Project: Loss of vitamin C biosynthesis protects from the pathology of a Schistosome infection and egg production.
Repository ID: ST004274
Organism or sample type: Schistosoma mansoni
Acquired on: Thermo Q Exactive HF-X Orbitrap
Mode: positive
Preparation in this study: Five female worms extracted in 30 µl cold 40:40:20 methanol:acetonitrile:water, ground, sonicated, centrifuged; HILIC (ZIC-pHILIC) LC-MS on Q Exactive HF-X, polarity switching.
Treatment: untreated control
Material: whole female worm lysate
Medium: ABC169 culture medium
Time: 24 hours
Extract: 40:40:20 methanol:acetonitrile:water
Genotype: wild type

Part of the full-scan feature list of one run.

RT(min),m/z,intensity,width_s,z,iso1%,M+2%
10.22,94.929,8.1e4,6,-,-,-
10.22,87.044,7.6e4,24,-,-,-
10.22,160.901,7.1e4,9,-,-,-
10.22,297.081,5.2e4,9,-,-,-
10.24,818.943,1.3e5,31,-,-,-
10.24,78.956,1.2e5,17,-,-,-
10.24,612.069,9.6e4,8,-,-,-
10.24,156.089,7.3e4,7,-,-,-
10.24,156.066,7.3e4,14,-,-,-
10.24,112.075,6.8e4,15,-,-,-
10.26,164.128,1.0e6,21,-,-,-
10.26,117.102,1.1e5,13,-,-,-
10.26,330.072,8.3e4,13,-,-,-
10.26,128.081,8.0e4,9,-,-,-
10.26,225.380,7.9e4,24,-,-,-
10.26,136.086,7.3e4,8,-,-,-
10.26,150.112,4.6e4,8,-,-,-
10.26,116.094,4.5e4,8,-,-,-
10.28,124.087,3.6e5,28,-,-,-
10.28,206.151,2.6e5,15,-,-,-
10.28,819.043,1.3e5,14,-,-,-
10.28,224.127,1.2e5,17,-,-,-
10.28,202.107,8.2e4,21,-,-,-
10.28,744.502,6.9e4,9,-,-,-
10.30,156.081,1.7e5,9,-,-,-
10.30,92.070,1.3e5,15,-,-,-
10.30,112.050,1.0e5,60,-,-,-
10.30,244.190,5.3e4,11,-,-,-
10.30,85.028,4.3e4,5,-,-,-
10.32,164.920,1.6e5,7,-,-,-
10.32,744.678,1.3e5,18,-,-,-
10.32,246.937,6.2e4,15,-,-,-
10.32,99.091,6.0e4,18,-,-,-
10.32,388.126,5.9e4,10,-,-,-
10.34,118.064,7.2e4,7,-,-,-
10.34,196.868,7.0e4,7,-,-,-
10.34,151.096,6.3e4,24,-,-,-
10.34,251.069,6.1e4,8,-,-,-
10.36,140.010,6.6e4,8,-,-,-
10.36,213.094,6.6e4,13,-,-,-
10.36,344.226,4.6e4,11,-,-,-
10.38,259.092,8.7e5,9,1,9,-
10.38,162.112,3.1e5,25,-,-,-
10.38,212.037,2.3e5,6,-,-,-
10.38,299.084,2.0e5,13,-,-,-
10.38,160.060,2.0e5,17,-,-,-
10.38,346.330,1.9e5,38,-,-,-
10.38,170.128,1.1e5,43,-,-,-
10.38,213.122,1.1e5,17,-,-,-
10.38,328.931,1.1e5,10,-,-,-
10.38,257.149,1.1e5,15,-,-,-
10.38,442.145,1.1e5,13,-,-,-
10.38,193.001,9.4e4,34,-,-,-
10.38,224.955,7.7e4,5,-,-,-
10.38,127.050,6.4e4,5,-,-,-
10.38,310.085,6.2e4,14,-,-,-
10.38,87.092,5.8e4,9,-,-,-
10.38,331.044,4.9e4,13,-,-,-
10.40,212.098,5.2e5,10,-,-,-
10.40,262.200,2.3e5,21,-,-,-
10.40,204.026,2.3e5,10,-,-,-
10.40,265.131,1.8e5,43,-,-,-
10.40,183.965,1.6e5,16,-,-,-
10.40,214.098,1.6e5,13,-,-,-
10.40,178.122,1.5e5,5,-,-,-
10.40,155.081,1.2e5,24,-,-,-
10.40,212.164,7.3e4,28,-,-,-
10.40,169.097,5.7e4,8,-,-,-
10.40,210.133,5.2e4,6,-,-,-
10.40,81.070,4.1e4,7,-,-,-
10.42,144.982,1.4e6,13,-,-,-
10.42,187.000,8.5e5,9,-,-,-
10.42,208.982,5.5e5,9,-,-,-
10.42,212.101,3.3e5,13,-,-,-
10.42,140.994,2.3e5,9,-,-,-
10.42,98.984,2.2e5,11,-,-,-
10.42,212.152,1.9e5,14,-,-,-
10.42,252.976,1.3e5,10,-,-,-
10.42,127.086,1.1e5,38,-,-,-
10.42,819.146,1.1e5,9,-,-,-
10.42,241.081,1.0e5,9,-,-,-
10.44,142.938,7.7e5,17,-,-,-
10.44,158.912,4.9e5,16,-,-,-
10.44,146.980,4.4e5,17,-,-,-
10.44,248.021,2.2e5,8,-,-,-
10.44,257.932,1.6e5,13,-,-,-
10.44,627.937,1.1e5,13,-,-,-
10.44,137.983,9.5e4,7,-,-,-
10.44,250.037,7.5e4,11,-,-,-
10.44,204.086,6.1e4,6,-,-,-
10.45,133.027,1.0e5,6,-,-,-
10.45,273.905,7.4e4,9,-,-,-
10.45,150.112,7.3e4,8,-,-,-
10.47,212.100,4.4e5,17,-,-,-
10.47,212.103,1.6e5,13,-,-,-
10.47,310.200,1.6e5,11,-,-,-
10.47,744.858,1.2e5,18,-,-,-
10.47,467.995,7.8e4,8,-,-,-
10.47,217.081,7.7e4,10,-,-,-
10.47,118.065,7.6e4,6,-,-,-
10.47,212.106,6.7e4,7,-,-,-
10.47,400.242,6.1e4,15,-,-,-
10.47,230.247,5.4e4,15,-,-,-
10.47,158.153,5.0e4,9,-,-,-
10.49,136.061,1.4e6,56,-,-,-
10.49,263.087,1.3e6,9,1,10,-
10.49,207.017,1.1e5,105,-,-,-
10.49,350.118,8.3e4,8,-,-,-
10.49,149.070,8.3e4,22,-,-,-
10.49,607.085,7.6e4,11,-,-,-
10.49,364.133,6.6e4,14,-,-,-
10.51,278.861,4.2e5,16,-,-,-
10.51,262.887,3.5e5,17,-,-,-
10.51,174.886,2.1e5,14,-,-,-
10.51,398.809,1.8e5,15,-,-,-
10.51,294.835,1.8e5,16,-,-,-
10.51,285.068,1.3e5,8,-,-,-
10.51,414.783,1.2e5,14,-,-,-
10.51,382.836,1.1e5,15,-,-,-
10.51,239.148,8.0e4,28,-,-,-
10.51,818.845,7.4e4,8,-,-,-
10.51,72.044,6.2e4,14,-,-,-
10.53,245.076,2.2e5,10,-,-,-
10.53,923.586,1.1e5,12,-,-,-
10.53,628.064,1.0e5,11,-,-,-
10.53,910.159,8.5e4,17,-,-,-
10.53,180.086,4.5e4,8,-,-,-
10.55,606.082,4.7e5,10,-,-,-
10.55,178.058,1.1e5,37,-,-,-
10.55,134.044,1.1e5,12,-,-,-
10.55,247.093,9.6e4,17,-,-,-
10.55,204.086,5.7e4,8,-,-,-
10.57,249.071,3.5e5,14,-,-,-
10.57,315.079,3.5e5,7,-,-,-
10.57,180.894,1.2e5,13,-,-,-
10.57,190.107,7.6e4,7,-,-,-
10.57,74.060,5.2e4,11,-,-,-
10.59,95.085,1.1e5,71,-,-,-
10.59,156.041,1.1e5,9,-,-,-
10.59,271.053,1.0e5,9,-,-,-
10.59,150.058,8.3e4,46,-,-,-
10.59,910.050,7.8e4,7,-,-,-
10.59,202.180,6.1e4,10,-,-,-
10.61,196.868,8.9e4,12,-,-,-
10.61,205.154,8.4e4,13,-,-,-
10.61,81.070,7.9e4,15,-,-,-
10.61,699.254,5.8e4,22,-,-,-
10.61,420.317,5.8e4,16,-,-,-
10.61,82.065,4.1e4,8,-,-,-
10.61,300.201,3.8e4,7,-,-,-
10.61,382.043,3.7e4,8,-,-,-
10.63,330.072,1.1e5,24,-,-,-
10.63,159.076,6.3e4,10,-,-,-
10.63,254.236,5.2e4,18,-,-,-
10.65,128.953,2.1e5,16,-,-,-
10.65,868.967,1.7e5,15,-,-,-
10.65,160.901,1.1e5,12,-,-,-
10.65,847.286,6.6e4,15,-,-,-
10.65,868.135,6.5e4,13,-,-,-
10.65,403.179,6.3e4,9,-,-,-
10.65,155.154,6.1e4,29,-,-,-
10.65,87.055,4.6e4,15,-,-,-
10.65,206.066,3.9e4,7,-,-,-
10.67,170.095,7.8e4,16,-,-,-
10.68,93.044,1.8e5,28,-,-,-
10.68,156.073,1.7e5,13,-,-,-
10.68,144.927,1.5e5,12,-,-,-
10.68,255.158,1.0e5,30,-,-,-
10.68,571.238,1.0e5,10,-,-,-
10.68,216.122,8.0e4,35,-,-,-
10.68,431.084,6.8e4,22,-,-,-
10.68,142.948,6.1e4,8,-,-,-
10.68,388.126,5.3e4,9,-,-,-
10.70,156.080,1.8e5,14,-,-,-
10.70,156.040,1.4e5,39,-,-,-
10.70,354.284,6.4e4,9,-,-,-
10.72,259.021,1.5e6,10,1,5,-
10.72,195.112,2.4e5,32,-,-,-
10.72,503.967,1.4e5,13,-,-,-
10.72,213.015,1.1e5,7,-,-,-
10.74,152.056,4.2e5,14,-,-,-
10.74,98.984,4.1e5,12,-,-,-
10.74,299.013,3.9e5,10,-,-,-
10.74,277.031,3.3e5,12,-,-,-
10.74,487.994,2.4e5,10,-,-,-
10.74,156.074,1.8e5,8,-,-,-
10.74,78.956,1.6e5,17,-,-,-
10.74,157.073,1.5e5,29,-,-,-
10.74,314.987,9.7e4,15,-,-,-
10.74,320.995,9.6e4,10,-,-,-
10.74,112.075,6.8e4,20,-,-,-
10.74,509.976,6.0e4,5,-,-,-
10.74,150.026,5.7e4,21,-,-,-
10.76,481.986,2.2e5,12,-,-,-
10.76,294.057,1.2e5,14,-,-,-
10.76,373.097,1.1e5,10,-,-,-
10.76,140.010,9.7e4,10,-,-,-
10.76,336.969,8.2e4,15,-,-,-
10.76,507.026,8.2e4,8,-,-,-
10.76,172.115,7.6e4,10,-,-,-
10.76,214.098,7.1e4,12,-,-,-
10.78,466.012,8.1e5,12,1,9,-
10.78,118.089,1.1e5,9,-,-,-
10.78,242.174,5.8e4,9,-,-,-
10.80,156.064,3.9e4,16,-,-,-
10.82,212.101,1.6e5,8,-,-,-
10.82,654.059,1.3e5,13,-,-,-
10.82,109.028,1.3e5,9,-,-,-
10.82,985.093,1.2e5,6,-,-,-
10.82,183.061,1.2e5,18,-,-,-
10.82,107.060,9.4e4,9,-,-,-
10.82,194.084,9.2e4,20,-,-,-
10.82,239.138,9.0e4,14,-,-,-
10.82,309.094,8.5e4,15,-,-,-
10.82,258.109,7.7e4,10,-,-,-
10.82,503.004,7.1e4,8,-,-,-
10.82,257.148,6.6e4,10,-,-,-
10.82,123.080,5.8e4,33,-,-,-
10.82,85.028,4.9e4,14,-,-,-
10.84,226.179,2.2e5,79,-,-,-
10.84,506.944,2.1e5,15,-,-,-
10.84,284.221,1.2e5,33,-,-,-
10.84,818.357,1.0e5,9,-,-,-
10.84,923.397,1.0e5,16,-,-,-
10.84,97.028,8.0e4,16,-,-,-
10.84,126.102,7.3e4,23,-,-,-
10.84,779.519,6.7e4,8,-,-,-
10.84,235.080,6.2e4,16,-,-,-
10.84,779.792,5.6e4,9,-,-,-
10.84,206.991,4.8e4,8,-,-,-
10.86,149.023,8.1e5,112,-,-,-
10.86,984.892,2.0e5,10,-,-,-
10.86,522.930,1.2e5,15,-,-,-
10.86,117.102,6.6e4,17,-,-,-
10.88,502.000,5.6e5,13,-,-,-
10.88,506.956,3.4e5,13,-,-,-
10.88,984.961,2.2e5,8,-,-,-
10.88,528.938,8.2e4,10,-,-,-
10.88,225.042,6.3e4,7,-,-,-
10.90,484.974,2.0e6,13,1,9,4
10.90,165.050,7.5e5,20,1,12,-
10.90,547.970,4.1e5,11,-,-,-
10.90,952.405,1.1e5,8,-,-,-
10.90,528.926,7.5e4,10,-,-,-
10.90,216.019,5.9e4,7,-,-,-
10.91,230.989,1.4e5,11,-,-,-
10.91,289.979,6.9e4,9,-,-,-
10.93,316.050,2.8e5,16,-,-,-
10.93,868.908,1.8e5,14,-,-,-
10.93,407.029,1.0e5,9,-,-,-
10.93,170.128,1.0e5,8,-,-,-
10.93,617.063,8.8e4,8,-,-,-
10.93,869.498,8.0e4,9,-,-,-
10.93,123.084,6.9e4,10,-,-,-
10.93,274.953,5.2e4,9,-,-,-
10.95,215.015,1.3e6,13,-,-,-
10.95,297.056,2.7e5,14,-,-,-
10.95,140.001,1.6e5,25,-,-,-
10.95,505.959,1.5e5,14,-,-,-
10.95,256.030,1.4e5,15,-,-,-
10.95,206.077,1.0e5,15,-,-,-
10.95,923.091,7.4e4,10,-,-,-
10.97,275.024,1.8e5,13,-,-,-
10.97,984.761,1.7e5,28,-,-,-
10.97,344.184,1.4e5,13,-,-,-
10.97,156.073,1.3e5,15,-,-,-
10.97,210.060,9.0e4,5,-,-,-
10.99,483.990,9.3e5,11,1,10,-
10.99,331.006,1.4e5,16,-,-,-
10.99,313.175,1.3e5,25,-,-,-
10.99,167.048,1.2e5,14,-,-,-
10.99,404.022,7.5e4,13,-,-,-
11.01,236.998,6.1e5,14,-,-,-
11.01,252.971,4.1e5,17,-,-,-
11.01,779.608,1.5e5,8,-,-,-
11.01,857.566,1.3e5,11,-,-,-
11.01,297.006,1.1e5,10,-,-,-
11.01,347.092,9.7e4,7,-,-,-
11.01,112.050,7.7e4,21,-,-,-
11.03,1001.651,2.1e5,17,-,-,-
11.03,1001.982,1.2e5,11,1,59,-
11.03,820.803,1.2e5,13,-,-,-
11.03,699.254,6.3e4,17,-,-,-
11.05,70.065,2.2e6,18,-,-,-
11.05,243.026,2.1e5,14,-,-,-
11.05,939.109,1.6e5,15,-,-,-
11.05,298.186,1.5e5,22,-,-,-
11.05,939.229,1.4e5,10,-,-,-
11.05,365.206,1.0e5,48,-,-,-
11.05,157.097,7.3e4,8,-,-,-
11.05,111.044,7.0e4,29,-,-,-
11.05,300.470,6.2e4,16,-,-,-
11.07,133.068,2.4e5,15,-,-,-
11.07,984.968,2.1e5,8,-,-,-
11.07,1001.512,1.9e5,20,-,-,-
11.07,779.426,1.2e5,18,-,-,-
11.07,177.060,1.2e5,15,-,-,-
11.07,258.979,9.7e4,14,-,-,-
11.07,172.152,9.6e4,17,-,-,-
11.09,133.094,3.6e5,8,-,-,-
11.09,97.076,2.1e5,20,-,-,-
11.09,134.094,1.3e5,14,-,-,-
11.09,714.725,1.3e5,9,-,-,-
11.09,133.102,1.2e5,10,-,-,-
11.09,116.063,1.1e5,11,-,-,-
11.09,116.075,1.0e5,9,-,-,-
11.09,938.984,8.6e4,9,-,-,-
11.11,1001.717,1.7e5,13,-,-,-
11.11,857.266,1.5e5,10,-,-,-
11.11,984.829,1.3e5,25,-,-,-
11.11,178.058,1.1e5,9,-,-,-
11.12,869.146,1.5e5,14,-,-,-
11.12,1001.447,1.3e5,11,3,124,-
11.12,155.079,1.0e5,17,-,-,-
11.14,116.074,2.5e5,9,-,-,-
11.14,984.896,1.7e5,9,-,-,-
11.14,923.529,1.6e5,8,-,-,-
11.14,133.069,1.5e5,6,-,-,-
11.14,939.357,1.1e5,6,-,-,-
11.14,939.293,9.9e4,14,-,-,-
11.14,952.630,9.5e4,30,-,-,-
11.14,225.042,6.9e4,6,-,-,-
11.16,746.096,2.4e5,13,1,31,-
11.16,779.332,1.2e5,9,-,-,-
11.16,225.015,9.5e4,16,-,-,-
11.16,406.947,8.8e4,12,-,-,-
11.16,857.570,7.7e4,12,-,-,-
11.18,383.216,1.4e5,53,-,-,-
11.18,127.039,1.2e5,18,-,-,-
11.18,938.920,1.2e5,10,-,-,-
11.18,714.473,9.0e4,15,2,123,-
11.18,198.000,7.5e4,8,-,-,-
11.20,341.002,3.1e5,22,-,-,-
11.20,985.029,1.8e5,8,-,-,-
11.20,857.365,1.6e5,15,-,-,-
11.20,230.149,9.5e4,15,-,-,-
11.20,590.424,8.0e4,18,-,-,-
11.20,170.128,7.9e4,13,-,-,-
11.20,239.148,6.3e4,8,-,-,-
11.22,362.984,2.4e5,17,-,-,-
11.22,820.970,1.4e5,8,-,-,-
11.22,952.518,1.3e5,22,-,-,-
11.22,923.213,1.3e5,29,-,-,-
11.22,212.152,6.1e4,12,-,-,-
11.24,322.992,7.8e5,10,-,-,-
11.24,714.891,1.1e5,8,-,-,-
11.24,779.696,9.7e4,10,-,-,-
11.24,193.001,8.2e4,23,-,-,-
11.26,127.086,9.4e4,32,-,-,-
11.26,248.058,7.8e4,20,-,-,-
11.28,477.181,2.2e5,15,-,-,-
11.28,384.966,2.2e5,15,-,-,-
11.28,172.116,8.0e4,14,-,-,-
11.28,422.921,7.3e4,12,-,-,-
11.30,400.940,1.5e5,18,-,-,-
11.30,185.091,8.7e4,15,-,-,-
11.32,857.467,1.0e5,10,-,-,-
11.34,952.854,9.4e4,13,-,-,-
11.34,187.037,8.4e4,14,-,-,-
11.34,81.070,5.3e4,10,-,-,-
11.36,212.101,1.3e5,41,-,-,-
11.36,378.113,1.0e5,7,-,-,-
11.36,193.133,8.7e4,9,-,-,-
11.37,509.194,2.1e5,17,-,-,-
11.37,868.907,1.4e5,13,-,-,-
11.37,178.058,9.0e4,10,-,-,-
11.37,869.266,8.2e4,9,-,-,-
11.37,178.122,6.3e4,9,-,-,-
11.39,779.516,1.4e5,13,-,-,-
11.39,405.198,1.3e5,79,-,-,-
11.41,487.212,1.6e6,17,1,15,-
11.41,156.080,1.7e5,23,-,-,-
11.41,212.101,1.5e5,30,-,-,-
11.41,817.987,1.1e5,8,-,-,-
11.41,714.808,8.4e4,7,-,-,-
11.41,353.002,6.5e4,8,-,-,-
11.43,364.097,8.3e4,7,-,-,-
11.45,714.640,1.2e5,10,-,-,-
11.45,160.901,1.0e5,18,-,-,-
11.47,923.274,1.8e5,9,-,-,-
11.47,923.338,1.4e5,18,-,-,-
11.47,189.134,1.2e5,21,-,-,-
11.47,88.021,1.1e5,27,-,-,-
11.47,923.464,9.7e4,10,-,-,-
11.47,225.381,8.8e4,12,-,-,-
11.47,111.091,7.7e4,14,-,-,-
11.47,118.065,6.4e4,9,-,-,-
11.49,161.128,5.0e5,16,-,-,-
11.49,868.968,1.6e5,6,-,-,-
11.49,182.081,6.1e4,10,-,-,-
11.51,567.947,1.1e5,18,-,-,-
11.51,125.107,9.4e4,21,-,-,-
11.51,127.086,9.3e4,14,-,-,-
11.51,222.054,8.7e4,14,-,-,-
11.53,567.960,2.3e5,13,-,-,-
11.53,585.958,1.1e5,14,-,-,-
11.53,583.934,1.1e5,14,-,-,-
11.53,225.042,9.1e4,13,-,-,-
11.53,589.943,7.2e4,10,-,-,-
11.53,1037.741,7.0e4,10,-,-,-
